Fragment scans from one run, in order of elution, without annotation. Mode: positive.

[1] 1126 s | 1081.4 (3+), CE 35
[977.6,387] / [1008.9,678] / [1012.3,900] / [1018.7,749] / [1021.8,587] / [1025.2,640] / [1027.4,842] / [1028.2,430] / [1033.4,532] / [1034.3,399] / [1037.6,571] / [1056.4,521] / [1061.1,999] / [1062.4,389] / [1066.6,837] / [1417.8,374] / [1428.4,468] / [1485.6,520]

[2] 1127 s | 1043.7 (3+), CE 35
[958.8,160] / [989.6,376] / [994.4,165] / [1005.9,249] / [1006.9,257] / [1009.1,237] / [1012.4,618] / [1013.4,202] / [1014.5,191] / [1016.4,168] / [1018.6,999] / [1022.1,250] / [1028.3,520] / [1029.1,165] / [1370.4,276] / [1428.2,240] / [1429.1,195] / [1483.1,307]

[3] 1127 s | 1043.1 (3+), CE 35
[961.5,150] / [982.8,157] / [989.0,368] / [1003.1,211] / [1006.5,379] / [1008.5,228] / [1009.1,184] / [1012.1,523] / [1013.9,213] / [1014.9,165] / [1018.2,930] / [1028.0,999] / [1028.8,154] / [1399.0,174] / [1445.4,253] / [1479.4,259] / [1480.5,155] / [1482.7,493]

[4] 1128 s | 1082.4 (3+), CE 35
[1009.1,456] / [1012.7,575] / [1018.7,999] / [1022.3,265] / [1025.3,392] / [1027.7,457] / [1028.5,548] / [1037.8,669] / [1044.2,380] / [1057.0,374] / [1064.4,406] / [1066.8,654] / [1067.6,518] / [1427.9,276] / [1445.8,255] / [1485.7,280] / [1486.6,247] / [1541.8,246]

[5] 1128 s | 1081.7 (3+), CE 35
[1008.5,364] / [1012.3,652] / [1015.4,417] / [1018.3,584] / [1021.0,309] / [1022.1,357] / [1027.4,999] / [1028.0,276] / [1037.1,558] / [1038.0,377] / [1046.7,267] / [1060.8,556] / [1066.3,431] / [1427.4,287] / [1484.9,285] / [1485.8,460] / [1538.5,332] / [1540.7,297]

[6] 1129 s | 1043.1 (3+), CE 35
[935.5,163] / [972.4,162] / [983.4,160] / [986.5,188] / [987.4,511] / [989.2,498] / [995.0,183] / [995.9,161] / [1003.5,373] / [1009.1,358] / [1009.8,230] / [1012.6,741] / [1018.6,828] / [1024.3,196] / [1028.4,999] / [1370.4,189] / [1428.3,228] / [1483.2,452]

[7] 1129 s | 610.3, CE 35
[195.2,175] / [196.2,58] / [236.2,100] / [237.3,47] / [365.2,87] / [366.3,127] / [368.1,120] / [369.3,84] / [397.3,755] / [398.2,974] / [436.1,116] / [437.2,142] / [448.2,779] / [449.3,999] / [560.3,31] / [577.3,122] / [578.4,376] / [592.4,47]

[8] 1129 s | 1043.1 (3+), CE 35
[958.1,206] / [963.8,258] / [980.5,220] / [982.9,327] / [988.9,278] / [997.1,228] / [1003.3,272] / [1008.9,310] / [1012.2,437] / [1018.2,999] / [1019.5,231] / [1022.1,284] / [1028.1,525] / [1369.9,238] / [1427.9,334] / [1452.1,245] / [1480.4,333] / [1482.7,356]

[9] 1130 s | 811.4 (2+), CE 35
[666.2,102] / [667.0,52] / [680.3,550] / [681.4,25] / [722.5,49] / [723.1,86] / [728.0,53] / [736.9,999] / [737.8,51] / [788.4,176] / [793.5,101] / [995.5,26] / [1065.4,32] / [1066.4,63] / [1164.4,76] / [1165.5,149] / [1166.6,41] / [1222.6,57]

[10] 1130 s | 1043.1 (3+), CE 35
[927.5,217] / [981.8,244] / [983.1,393] / [986.7,276] / [1005.3,268] / [1006.6,297] / [1009.1,744] / [1012.3,859] / [1014.5,243] / [1018.4,775] / [1022.1,397] / [1025.7,280] / [1028.0,999] / [1028.8,450] / [1427.9,390] / [1452.4,293] / [1482.8,391] / [1483.7,276]

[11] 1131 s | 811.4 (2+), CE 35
[665.7,31] / [666.5,123] / [680.2,429] / [681.0,72] / [722.7,88] / [723.5,46] / [728.5,39] / [736.9,999] / [737.9,29] / [788.5,192] / [793.8,62] / [995.5,31] / [1065.5,41] / [1066.5,51] / [1164.5,77] / [1165.5,147] / [1166.6,39] / [1222.6,70]

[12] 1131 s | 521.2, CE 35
[161.1,478] / [163.1,168] / [187.2,155] / [311.1,602] / [321.2,156] / [323.3,291] / [325.2,199] / [345.0,375] / [346.0,157] / [433.3,198] / [439.4,234] / [446.8,188] / [455.5,270] / [481.1,276] / [497.2,152] / [503.2,999] / [511.6,278] / [512.2,374]

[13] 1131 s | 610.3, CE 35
[174.3,33] / [195.1,136] / [196.1,75] / [236.3,76] / [237.2,44] / [365.2,49] / [366.2,149] / [368.2,73] / [369.3,98] / [397.2,543] / [398.3,975] / [414.0,33] / [436.1,92] / [437.1,131] / [448.2,531] / [449.2,999] / [578.3,347] / [592.2,38]

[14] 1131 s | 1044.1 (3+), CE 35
[989.4,599] / [995.6,302] / [1003.7,393] / [1006.5,402] / [1009.5,862] / [1013.1,464] / [1018.5,872] / [1019.3,351] / [1022.9,324] / [1025.4,199] / [1028.7,999] / [1370.7,208] / [1371.7,200] / [1428.4,221] / [1429.2,289] / [1445.8,239] / [1474.9,217] / [1483.7,403]

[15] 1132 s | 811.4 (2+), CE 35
[666.2,188] / [666.9,59] / [680.2,602] / [680.9,132] / [722.8,179] / [727.8,49] / [728.5,51] / [736.8,999] / [737.4,307] / [788.4,249] / [793.6,109] / [995.4,49] / [1065.5,55] / [1066.4,103] / [1164.6,130] / [1165.5,135] / [1166.6,65] / [1222.6,87]

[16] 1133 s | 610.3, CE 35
[195.1,160] / [196.2,65] / [236.2,67] / [365.2,82] / [366.1,112] / [368.1,83] / [369.1,116] / [397.2,519] / [398.2,999] / [414.3,37] / [435.4,49] / [436.1,60] / [437.2,134] / [448.2,561] / [449.2,980] / [577.6,77] / [578.3,370] / [592.4,50]

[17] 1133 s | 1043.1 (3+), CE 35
[983.7,271] / [986.7,434] / [989.1,506] / [1006.2,314] / [1009.0,663] / [1009.7,394] / [1012.7,748] / [1018.5,999] / [1019.2,305] / [1022.8,442] / [1025.6,357] / [1028.4,832] / [1370.8,410] / [1399.1,307] / [1427.9,500] / [1452.1,317] / [1481.0,323] / [1483.6,288]

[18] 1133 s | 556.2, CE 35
[227.2,468] / [310.6,754] / [323.1,443] / [341.2,896] / [360.8,395] / [389.9,463] / [401.1,605] / [464.8,566] / [475.1,442] / [484.3,633] / [518.5,951] / [520.8,999] / [529.9,509] / [532.9,397] / [536.7,385] / [538.3,782] / [543.7,456] / [544.4,419]

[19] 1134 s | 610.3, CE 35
[174.2,40] / [195.1,203] / [196.2,55] / [236.1,79] / [365.1,115] / [366.2,138] / [368.2,112] / [369.3,64] / [397.2,885] / [398.2,936] / [435.2,33] / [436.2,132] / [437.2,139] / [448.2,999] / [449.2,970] / [577.3,148] / [578.3,338] / [592.2,37]

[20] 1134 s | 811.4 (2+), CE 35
[666.2,139] / [666.9,50] / [679.8,124] / [680.5,537] / [722.9,194] / [728.0,80] / [736.7,999] / [737.5,320] / [788.5,241] / [793.0,54] / [794.1,86] / [1065.4,36] / [1066.4,80] / [1164.5,81] / [1165.6,191] / [1166.6,51] / [1222.5,83] / [1223.5,39]

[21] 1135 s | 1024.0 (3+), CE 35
[949.4,139] / [962.3,170] / [964.2,203] / [967.8,221] / [970.4,612] / [990.3,204] / [999.7,255] / [1003.4,244] / [1007.1,189] / [1009.6,999] / [1333.3,191] / [1342.1,141] / [1399.9,227] / [1423.6,188] / [1426.3,145] / [1451.3,139] / [1452.3,173] / [1454.8,360]

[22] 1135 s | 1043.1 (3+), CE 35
[970.3,245] / [983.5,379] / [986.8,220] / [989.1,974] / [995.4,214] / [999.6,248] / [1006.5,241] / [1009.3,535] / [1012.2,594] / [1016.6,265] / [1018.1,999] / [1018.9,274] / [1022.3,274] / [1027.6,295] / [1028.5,428] / [1370.2,432] / [1427.8,432] / [1482.8,300]

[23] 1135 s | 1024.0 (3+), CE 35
[940.8,236] / [944.7,214] / [946.8,231] / [948.8,332] / [967.6,413] / [969.8,366] / [986.4,204] / [998.8,610] / [1003.0,241] / [1006.5,413] / [1008.9,999] / [1341.7,487] / [1399.4,476] / [1422.8,306] / [1445.1,222] / [1449.4,241] / [1451.5,389] / [1454.0,636]

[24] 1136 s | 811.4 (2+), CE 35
[665.8,49] / [666.5,150] / [680.2,637] / [681.0,186] / [722.8,198] / [727.7,45] / [728.4,77] / [736.7,999] / [737.5,274] / [788.4,253] / [793.6,136] / [995.5,44] / [1066.5,87] / [1164.5,109] / [1165.6,177] / [1166.6,69] / [1221.5,49] / [1222.5,88]

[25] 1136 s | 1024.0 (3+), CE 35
[946.2,247] / [947.0,215] / [958.0,234] / [964.5,215] / [970.4,768] / [980.9,394] / [993.5,415] / [999.4,340] / [1000.8,225] / [1003.5,282] / [1005.6,348] / [1006.9,243] / [1009.3,999] / [1342.5,241] / [1445.8,284] / [1451.8,284] / [1452.5,267] / [1455.1,287]

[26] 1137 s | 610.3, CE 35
[195.1,142] / [196.2,63] / [236.2,42] / [365.2,79] / [366.3,125] / [368.2,90] / [369.3,98] / [397.3,564] / [398.3,999] / [435.3,48] / [436.3,99] / [437.2,130] / [448.3,613] / [449.2,963] / [577.3,48] / [578.2,305] / [592.2,31] / [593.2,36]

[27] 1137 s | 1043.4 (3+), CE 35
[964.1,370] / [980.8,207] / [983.2,282] / [986.8,218] / [989.0,593] / [995.6,201] / [999.7,223] / [1003.6,236] / [1008.9,406] / [1012.3,694] / [1018.3,999] / [1022.5,549] / [1025.8,238] / [1027.8,406] / [1028.6,628] / [1370.3,234] / [1427.7,465] / [1483.2,452]

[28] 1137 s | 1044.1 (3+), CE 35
[964.0,200] / [983.8,240] / [987.1,228] / [989.4,599] / [1003.7,243] / [1007.0,275] / [1009.2,351] / [1009.8,175] / [1012.3,232] / [1013.0,332] / [1018.7,999] / [1023.2,317] / [1026.3,256] / [1028.4,590] / [1029.1,242] / [1428.6,294] / [1483.5,281] / [1484.2,255]

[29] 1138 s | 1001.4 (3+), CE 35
[910.5,385] / [916.4,275] / [943.1,266] / [945.9,266] / [947.0,288] / [957.9,873] / [964.0,418] / [966.0,249] / [977.0,469] / [978.4,388] / [981.0,999] / [984.3,825] / [984.9,498] / [986.9,921] / [1310.5,353] / [1318.2,264] / [1318.8,465] / [1382.9,380]

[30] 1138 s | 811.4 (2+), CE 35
[666.4,155] / [680.4,654] / [723.0,125] / [727.7,44] / [728.3,50] / [736.7,999] / [737.5,278] / [788.5,229] / [793.4,53] / [794.1,69] / [1065.5,54] / [1066.4,66] / [1164.4,82] / [1165.6,210] / [1166.5,56] / [1221.5,42] / [1222.6,85] / [1223.5,34]

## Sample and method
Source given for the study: Spinacia oleracea
MS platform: LTQ-FT (Thermo Fisher Scientific)
Run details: cultivar: Nihon; tissue: leaf; organism: Spinacia oleracea
Title: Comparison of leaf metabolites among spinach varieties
